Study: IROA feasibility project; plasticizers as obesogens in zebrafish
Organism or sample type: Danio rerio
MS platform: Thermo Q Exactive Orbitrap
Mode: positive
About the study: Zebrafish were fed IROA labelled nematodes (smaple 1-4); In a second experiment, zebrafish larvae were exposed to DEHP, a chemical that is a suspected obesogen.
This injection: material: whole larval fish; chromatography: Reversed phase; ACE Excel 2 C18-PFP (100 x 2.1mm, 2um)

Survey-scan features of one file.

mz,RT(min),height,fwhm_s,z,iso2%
134.081,0.74,9.3e4,2,-,-
138.582,0.74,5.6e4,2,-,-
89.035,0.74,1.4e5,42,-,-
152.520,0.74,7.3e4,2,-,-
88.521,0.74,6.6e4,3,-,-
119.045,0.74,5.6e4,3,-,-
123.044,0.74,4.7e4,4,-,-
149.057,0.74,3.0e5,2,-,-
326.108,0.74,1.3e5,2,-,-
152.031,0.74,9.2e4,4,-,-
284.105,0.74,8.5e4,2,-,-
229.031,0.74,8.1e4,2,-,-
161.526,0.74,7.4e4,2,-,-
234.108,0.74,7.2e4,4,-,-
169.045,0.74,5.7e4,3,-,-
164.028,0.74,5.5e4,3,-,-
192.024,0.74,5.0e4,2,-,-
366.070,0.74,4.9e4,2,-,-
121.072,0.75,2.2e5,2,-,-
204.097,0.75,1.6e5,3,-,-
131.034,0.75,1.5e5,2,-,-
83.022,0.75,1.5e5,3,-,-
204.017,0.75,1.1e5,2,-,-
160.987,0.75,9.5e4,2,-,-
173.034,0.75,9.5e4,2,-,-
224.076,0.75,9.2e4,2,-,-
90.020,0.75,7.3e4,5,-,-
333.060,0.75,7.0e4,2,-,-
164.109,0.75,6.4e4,2,-,-
232.012,0.75,5.3e4,2,-,-
117.029,0.75,4.6e4,3,-,-
122.027,0.75,4.4e4,2,-,-
177.062,0.75,2.3e5,2,-,-
142.976,0.75,1.1e5,2,-,-
221.076,0.75,7.6e4,2,-,-
166.543,0.75,5.8e4,2,-,-
227.034,0.75,5.2e4,2,-,-
216.072,0.75,5.2e4,2,-,-
186.007,0.75,5.1e4,2,-,-
157.537,0.75,4.8e4,2,-,-
199.975,0.75,4.4e4,1,-,-
184.003,0.75,7.3e4,2,-,-
134.056,0.75,5.3e4,2,-,-
204.009,0.76,1.2e5,1,-,-
75.026,0.76,9.8e4,2,-,-
161.092,0.76,6.1e4,2,-,-
331.099,0.76,4.4e4,1,-,-
198.084,0.76,3.5e5,1,-,-
189.134,0.76,3.2e5,2,1,-
150.112,0.76,2.4e5,2,-,-
191.065,0.76,2.2e5,2,-,-
120.514,0.76,6.8e4,2,-,-
173.042,0.76,6.8e4,3,-,-
280.092,0.76,6.6e4,2,-,-
490.176,0.76,6.1e4,1,-,-
214.058,0.76,5.2e4,2,-,-
113.071,0.76,5.0e4,3,-,-
353.080,0.76,5.0e4,1,-,-
248.087,0.77,1.1e5,2,-,-
132.022,0.77,6.9e4,2,-,-
124.526,0.77,6.0e4,6,-,-
126.523,0.77,4.9e4,2,-,-
131.001,0.77,4.4e4,2,-,-
177.007,0.77,3.4e5,2,-,-
93.055,0.77,2.3e5,2,-,-
112.028,0.77,2.0e5,2,-,-
207.097,0.77,1.5e5,3,1,-
119.034,0.77,1.1e5,2,-,-
107.031,0.77,8.6e4,2,-,-
76.076,0.77,6.6e4,2,-,-
123.998,0.77,4.8e4,2,-,-
164.128,0.77,2.2e5,2,-,-
192.979,0.77,1.4e5,2,-,-
99.055,0.77,1.1e5,86,-,-
75.044,0.77,8.9e4,2,-,-
116.036,0.77,5.6e4,2,-,-
117.518,0.77,5.3e4,2,-,-
93.020,0.77,5.0e4,2,-,-
86.060,0.78,3.3e5,1,1,-
365.105,0.78,2.9e5,2,1,-
177.134,0.78,1.5e5,1,-,-
237.062,0.78,1.2e5,2,-,-
146.081,0.78,8.9e4,2,-,-
306.213,0.78,5.2e4,1,-,-
84.015,0.78,5.1e4,2,-,-
205.070,0.78,5.0e4,2,-,-
191.972,0.78,4.8e4,2,-,-
200.044,0.78,2.5e5,2,2,-
237.180,0.78,1.4e5,1,-,-
168.989,0.78,1.2e5,3,-,-
175.144,0.78,1.1e5,2,-,-
274.092,0.78,7.8e4,2,-,-
113.034,0.78,7.2e4,4,-,-
191.038,0.78,5.0e4,2,-,-
206.520,0.78,4.7e4,2,-,-
427.076,0.78,4.5e4,2,-,-
292.102,0.79,9.9e4,2,-,-
120.060,0.79,9.0e4,2,-,-
281.207,0.79,8.5e4,1,-,-
143.063,0.79,7.8e4,2,-,-
195.047,0.79,2.2e5,2,2,-
273.120,0.79,1.8e5,1,-,-
356.076,0.79,1.7e5,2,1,-
220.557,0.79,1.1e5,2,-,-
291.130,0.79,1.0e5,3,-,-
172.082,0.79,5.5e4,3,-,-
374.226,0.79,4.6e4,1,-,-
137.527,0.79,2.9e5,2,-,-
332.093,0.79,7.3e4,2,-,-
183.539,0.79,5.9e4,2,-,-
148.096,0.79,4.5e4,2,-,-
218.028,0.79,4.3e4,1,-,-
126.019,0.80,5.0e4,1,-,-
154.026,0.80,4.4e4,2,-,-
116.046,0.80,2.5e5,2,-,-
181.033,0.80,1.9e5,2,-,-
202.038,0.80,8.5e4,2,-,-
143.579,0.80,7.9e4,2,-,-
117.013,0.80,4.8e4,2,-,-
114.055,0.80,1.8e5,3,-,-
79.520,0.80,1.2e5,10,-,-
222.096,0.80,7.5e4,3,-,-
156.966,0.80,6.0e4,28,-,-
198.062,0.80,5.1e4,2,-,-
154.967,0.81,5.2e4,264,-,-
119.516,0.81,4.6e4,2,-,-
177.087,0.81,3.2e5,3,-,-
187.024,0.81,1.9e5,3,-,-
203.052,0.81,8.9e4,3,-,-
198.096,0.81,7.6e4,2,-,-
139.531,0.81,1.5e5,3,-,-
160.518,0.81,1.2e5,2,-,-
130.526,0.81,7.3e4,1,-,-
245.027,0.81,6.9e4,2,-,-
169.013,0.81,6.7e4,3,-,-
70.514,0.81,4.7e4,1,-,-
145.577,0.81,4.4e4,2,-,-
117.055,0.82,1.2e5,3,-,-
240.071,0.82,9.2e4,3,-,-
102.013,0.82,6.7e4,9,-,-
191.018,0.82,4.4e4,2,-,-
191.102,0.82,2.9e5,2,-,-
105.104,0.82,2.7e5,3,-,-
163.060,0.82,1.8e5,3,-,-
207.207,0.82,9.2e4,2,-,-
333.074,0.82,5.2e4,3,-,-
226.055,0.82,5.0e4,3,-,-
115.087,0.82,2.4e5,2,-,-
243.183,0.82,1.9e5,2,1,36
132.004,0.82,9.8e4,28,-,-
150.022,0.82,8.3e4,2,-,-
262.103,0.82,4.8e4,2,-,-
82.537,0.83,2.1e5,12,-,-
182.048,0.83,7.5e4,2,-,-
81.014,0.83,7.3e4,17,-,-
200.076,0.83,4.9e4,3,-,-
99.044,0.83,5.1e4,4,-,-
292.577,0.83,7.2e4,3,2,-
271.045,0.83,5.5e4,3,-,-
321.053,0.83,5.3e4,3,-,-
117.068,0.84,1.6e5,2,-,-
524.147,0.84,1.5e5,3,2,-
205.081,0.84,1.0e5,5,-,-
264.076,0.84,9.5e4,3,2,-
487.164,0.84,8.8e4,3,-,-
589.126,0.84,8.4e4,3,1,-
298.096,0.84,7.1e4,3,-,-
274.061,0.84,6.1e4,4,-,-
223.074,0.84,5.1e4,2,-,-
281.070,0.84,4.9e4,1,-,-
138.052,0.84,3.2e5,2,1,-
298.113,0.84,2.1e5,2,1,-
644.237,0.84,5.8e4,2,1,-
301.582,0.84,4.4e4,2,-,-
177.039,0.85,1.2e5,2,2,-
91.524,0.85,6.3e4,19,-,-
134.027,0.85,5.2e4,2,-,-
273.067,0.85,1.4e5,4,2,-
280.050,0.85,1.4e5,4,2,-
109.028,0.85,1.1e5,4,-,-
146.520,0.85,6.0e4,2,-,-
221.112,0.85,5.4e4,2,-,-
146.053,0.85,5.3e4,3,-,-
148.096,0.85,4.7e4,3,-,-
129.102,0.85,1.0e5,3,-,-
112.050,0.85,7.0e4,3,-,-
326.116,0.85,6.8e4,4,-,-
482.185,0.85,6.4e4,1,-,-
200.044,0.86,1.3e5,2,2,-
257.074,0.86,1.2e5,1,-,-
211.551,0.86,1.1e5,2,2,-
360.149,0.86,7.6e4,2,1,-
129.066,0.86,7.2e4,3,-,-
196.080,0.86,4.4e4,1,-,-
168.065,0.86,4.6e4,3,-,-
248.124,0.86,4.6e4,2,-,-
120.077,0.86,4.4e4,3,-,-
89.035,0.87,1.3e5,13,-,-
199.062,0.87,1.0e5,3,-,-
191.038,0.87,5.4e4,2,-,-
204.087,0.87,1.4e5,4,1,-
608.090,0.87,4.3e4,2,-,-
271.137,0.87,2.4e5,3,-,-
161.092,0.87,1.5e5,3,-,-
112.062,0.88,1.3e5,3,-,-
126.972,0.88,6.0e4,15,-,-
115.050,0.88,5.2e4,13,-,-
235.091,0.88,1.4e5,3,-,-
245.061,0.88,8.3e4,2,-,-
252.174,0.88,7.5e4,3,-,-
266.164,0.89,3.6e5,2,1,-
276.118,0.89,2.3e5,3,1,-
117.102,0.89,2.2e5,3,-,-
157.077,0.89,1.6e5,3,-,-
288.147,0.89,1.4e5,3,-,-
144.065,0.89,1.3e5,2,-,-
87.078,0.89,1.3e5,2,-,-
223.987,0.89,6.4e4,333,-,-
164.994,0.89,5.5e4,28,-,-
160.096,0.89,4.4e4,2,-,-
139.963,0.89,1.8e5,308,-,-
216.028,0.89,1.3e5,3,-,-
547.267,0.89,4.3e4,1,-,-
416.197,0.89,2.2e5,2,1,-
170.032,0.89,2.1e5,4,-,-
136.093,0.89,1.8e5,2,-,-
214.051,0.89,1.7e5,3,-,-
72.055,0.89,1.6e5,2,-,-
106.086,0.89,1.1e5,3,-,-
187.071,0.89,7.2e4,2,-,-
97.969,0.89,5.6e4,15,-,-
419.216,0.89,5.3e4,2,-,-
169.013,0.90,1.7e5,3,-,-
180.990,0.90,9.1e4,334,-,-
245.026,0.90,5.9e4,2,-,-
100.076,0.90,5.9e4,2,-,-
173.092,0.90,5.7e4,3,-,-
92.522,0.90,1.7e5,21,-,-
90.091,0.90,1.4e5,1,-,-
187.024,0.90,1.3e5,3,-,-
173.042,0.90,1.1e5,2,-,-
160.518,0.90,8.5e4,3,-,-
169.976,0.90,8.2e4,28,-,-
226.951,0.90,5.5e4,1,-,-
176.041,0.90,4.7e4,1,-,-
116.107,0.90,3.4e5,3,1,-
205.081,0.90,2.2e5,2,1,-
82.026,0.90,1.9e5,80,-,-
240.071,0.90,6.9e4,3,-,-
108.536,0.91,7.7e4,6,-,-
79.520,0.91,1.2e5,11,-,-
191.102,0.91,9.1e4,3,-,-
262.102,0.91,6.9e4,3,-,-
179.004,0.91,6.1e4,2,-,-
245.134,0.91,5.7e4,1,-,-
189.061,0.91,5.6e4,2,-,-
137.526,0.91,4.5e4,1,-,-
104.070,0.92,2.6e5,3,1,-
122.019,0.92,2.5e5,337,-,-
117.085,0.92,2.5e5,3,-,-
353.090,0.92,1.3e5,5,2,-
267.117,0.92,7.7e4,2,-,-
152.584,0.92,6.2e4,2,-,-
142.025,0.92,5.0e4,2,-,-
90.091,0.92,1.7e5,2,-,-
130.086,0.92,5.1e4,3,-,-
249.106,0.92,9.0e4,2,-,-
253.127,0.92,6.5e4,2,-,-
184.072,0.93,1.0e5,3,-,-
152.022,0.93,7.4e4,3,-,-
268.112,0.93,5.7e4,2,-,-
90.548,0.94,4.3e4,17,-,-
184.094,0.94,2.0e5,3,1,-
127.072,0.94,9.6e4,2,-,-
171.027,0.94,6.1e4,2,-,-
166.026,0.95,1.2e5,2,2,-
210.061,0.95,1.1e5,3,-,-
215.015,0.95,6.2e4,2,-,-
205.118,0.95,5.1e4,3,-,-
120.077,0.95,6.4e4,10,-,-
175.107,0.95,6.1e4,3,-,-
196.072,0.96,1.4e5,6,1,-
159.044,0.96,3.5e5,3,2,-
317.080,0.96,1.7e5,3,1,-
113.038,0.96,1.0e5,3,-,-
127.050,0.96,7.9e4,3,-,-
219.098,0.96,6.3e4,3,-,-
136.543,0.96,5.3e4,3,-,-
160.037,0.97,2.5e5,2,1,-
214.082,0.97,6.8e4,2,-,-
176.011,0.97,7.2e4,3,-,-
181.049,0.98,1.4e5,3,2,-
203.052,0.98,6.9e4,3,-,-
304.100,0.98,5.8e4,3,-,-
102.535,0.98,4.7e4,10,-,-
169.541,0.98,1.2e5,2,2,-
120.065,1.00,5.5e4,3,-,-
185.030,1.00,6.1e4,3,-,-
217.068,1.00,5.1e4,2,-,-
83.022,1.01,2.4e5,8,-,-
324.059,1.01,1.0e5,2,1,-
166.084,1.01,1.4e5,2,-,-
249.108,1.01,7.3e4,3,-,-
175.107,1.02,1.1e5,2,1,-
126.027,1.02,5.0e4,3,-,-
104.045,1.02,4.8e4,10,-,-
276.118,1.02,4.4e4,3,-,-
154.002,1.04,3.3e5,2,-,-
129.102,1.04,2.6e5,2,1,-
147.112,1.04,2.3e5,2,1,-
229.974,1.04,2.2e5,3,-,-
218.981,1.04,2.1e5,3,1,-
117.102,1.04,1.5e5,2,-,-
208.996,1.04,1.3e5,2,-,-
214.002,1.04,1.1e5,3,-,-
107.505,1.04,8.8e4,2,-,-
121.072,1.04,8.3e4,8,-,-
306.997,1.04,8.0e4,2,-,-
126.017,1.04,7.3e4,2,-,-
178.992,1.04,7.1e4,3,-,-
114.007,1.04,6.4e4,2,-,-
105.002,1.04,5.5e4,2,-,-
232.012,1.04,4.5e4,2,-,-
190.986,1.05,3.1e5,3,1,-
172.976,1.05,1.6e5,3,-,-
152.055,1.05,1.2e5,2,-,-
135.029,1.05,1.0e5,2,-,-
137.023,1.05,7.8e4,3,-,-
140.005,1.05,7.6e4,2,-,-
117.012,1.05,6.4e4,2,-,-
148.060,1.06,1.6e5,2,-,-
106.050,1.06,4.9e4,3,-,-
295.095,1.06,1.3e5,3,1,-
189.023,1.07,1.8e5,2,2,-
216.072,1.07,1.0e5,2,-,-
89.023,1.07,1.3e5,1,-,-
108.536,1.07,9.0e4,4,-,-
282.038,1.07,8.6e4,2,-,-
84.064,1.07,7.0e4,4,-,-
175.071,1.07,7.0e4,2,-,-
180.077,1.08,2.9e5,2,1,-
152.082,1.08,2.0e5,3,-,-
417.149,1.08,1.2e5,2,1,-
111.039,1.08,1.2e5,10,-,-
199.062,1.08,9.2e4,3,2,-
156.076,1.08,2.8e5,3,-,-
82.052,1.08,8.5e4,2,-,-
153.528,1.08,7.1e4,3,-,-
149.028,1.08,5.7e4,2,-,-
204.063,1.08,5.1e4,3,-,-
233.049,1.08,1.7e5,2,2,-
171.025,1.08,1.6e5,3,2,-
136.526,1.08,1.3e5,2,-,-
159.517,1.08,9.6e4,3,-,-
236.043,1.08,9.1e4,3,-,-
95.060,1.08,6.0e4,3,-,-
307.032,1.08,4.3e4,2,-,-
142.525,1.09,3.7e5,3,-,-
289.022,1.09,3.0e5,3,1,-
228.056,1.09,2.2e5,3,-,-
169.050,1.09,2.1e5,2,1,-
304.994,1.09,1.3e5,3,1,-
326.075,1.09,1.3e5,2,2,-
150.512,1.09,9.6e4,2,-,-
140.023,1.09,9.5e4,3,-,-
232.030,1.09,8.0e4,2,2,-
173.044,1.09,6.6e4,3,-,-
155.034,1.09,6.5e4,2,-,-
303.987,1.09,5.2e4,3,-,-
143.542,1.09,5.0e4,2,-,-
493.086,1.09,4.4e4,2,-,-
143.034,1.09,4.4e4,3,-,-
141.054,1.09,3.4e5,2,1,-
173.164,1.09,1.6e5,3,-,-
131.017,1.09,1.1e5,2,-,-
152.547,1.09,6.1e4,2,-,-
162.532,1.09,4.6e4,2,-,-
126.066,1.09,1.4e5,2,-,-
222.096,1.09,7.0e4,3,-,-
80.050,1.09,5.1e4,4,-,-
431.115,1.10,5.7e4,2,-,-
79.520,1.10,9.9e4,1,-,-
113.060,1.10,4.9e4,4,-,-
119.083,1.11,1.5e5,2,-,-
202.039,1.11,5.3e4,2,-,-
245.112,1.11,1.3e5,2,-,-
285.084,1.12,1.5e5,2,1,-
89.035,1.12,1.4e5,54,-,-
159.076,1.13,1.2e5,2,-,-
187.071,1.14,5.6e4,2,-,-
90.548,1.14,4.4e4,45,-,-
255.096,1.14,2.8e5,2,1,-
434.118,1.14,5.2e4,5,2,-
123.055,1.15,9.2e4,3,-,-
97.534,1.15,4.7e4,75,-,-
146.520,1.15,9.4e4,2,-,-
131.034,1.15,8.4e4,3,-,-
109.020,1.15,7.5e4,3,-,-
193.989,1.15,6.2e4,192,-,-
158.029,1.15,5.9e4,3,-,-
